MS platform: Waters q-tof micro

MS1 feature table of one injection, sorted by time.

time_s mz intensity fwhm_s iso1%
259 816.620 2.1e3 3 -
259 734.355 1.7e3 4 -
259 733.204 4.4e3 3 -
259 640.585 3.4e3 3 -
259 758.291 1.4e3 1 -
260 615.537 5.3e3 3 47
260 598.488 4.2e3 3 -
260 710.513 1.1e4 2 45
260 759.085 9.4e3 2 -
260 759.230 5.9e3 3 20
260 760.391 2.7e3 2 -
260 875.568 2.5e3 3 -
260 759.381 2.0e3 4 117
261 664.492 7.6e3 3 43
261 523.471 1.6e3 2 -
261 759.310 1.5e3 4 54
261 777.540 1.5e3 3 57
261 1159.341 1.4e3 3 -
261 732.617 5.7e3 9 -
261 737.526 2.5e3 5 -
261 641.570 1.4e3 1 -
261 842.571 3.4e3 3 46
261 816.538 1.5e3 2 -
261 778.544 4.6e3 5 53
261 601.506 1.6e3 3 -
261 791.534 1.4e3 1 -
262 651.534 5.8e3 4 45
262 763.535 7.4e3 20 -
262 840.566 2.9e3 5 -
262 743.530 5.2e3 3 -
262 824.613 2.5e3 2 -
262 788.598 6.0e3 4 24
262 785.038 3.4e3 2 -
263 814.565 9.0e3 3 42
263 744.542 3.0e3 1 -
263 655.573 1.4e3 1 -
263 758.491 2.3e3 3 53
263 779.547 2.2e3 3 -
263 790.544 5.6e3 4 -
263 815.559 4.4e3 2 47
263 549.488 1.2e4 3 40
264 840.578 4.3e3 3 31
264 772.575 2.4e3 4 -
264 930.606 1.7e3 3 70
264 341.303 1.7e3 3 -
264 791.575 1.5e3 2 -
264 790.584 1.4e3 2 -
264 653.551 7.6e3 3 51
264 762.596 5.7e3 3 26
264 712.489 3.7e3 3 -
264 830.566 6.5e3 2 52
264 755.537 3.2e3 3 37
264 837.541 3.1e3 7 -
264 756.586 2.7e3 4 -
264 743.572 1.0e4 3 -
264 738.515 9.3e3 3 -
264 769.594 6.1e3 2 -
264 846.540 1.6e3 2 -
264 730.578 1.2e4 4 46
264 718.589 1.0e4 2 16
264 736.531 5.8e3 2 -
264 913.578 3.2e3 3 75
264 786.501 1.8e3 2 -
265 744.590 3.6e3 1 -
265 627.526 3.6e3 1 -
265 864.637 3.0e3 2 46
265 911.556 3.5e3 3 50
265 729.588 8.0e3 4 -
265 518.493 6.1e3 3 41
265 911.566 3.4e3 4 52
265 719.577 1.7e3 2 -
265 757.578 1.4e3 5 -
265 744.547 3.5e3 1 -
265 512.503 2.1e3 3 31
266 772.522 3.1e3 2 -
266 386.278 1.8e3 3 -
266 702.567 1.8e3 2 -
266 908.612 2.4e3 3 23
266 390.274 2.1e3 1 -
266 364.262 1.2e4 3 23
266 508.283 1.0e4 3 32
266 706.020 4.5e3 2 51
266 705.834 3.4e3 2 -
266 633.526 3.0e3 3 -
266 745.576 1.9e3 3 -
266 718.529 9.6e3 2 -
266 385.274 6.9e3 3 -
266 731.590 3.4e3 2 -
267 856.590 1.9e3 2 -
267 617.549 2.1e3 11 -
267 831.581 1.4e3 2 -
267 830.561 3.0e3 2 -
267 804.598 2.9e3 1 -
267 617.557 2.4e3 1 -
267 656.566 1.7e3 1 -
267 634.524 1.4e3 3 -
267 886.635 1.1e4 5 63
267 796.524 6.2e3 4 -
267 842.573 4.5e3 2 44
267 823.543 2.7e3 3 -
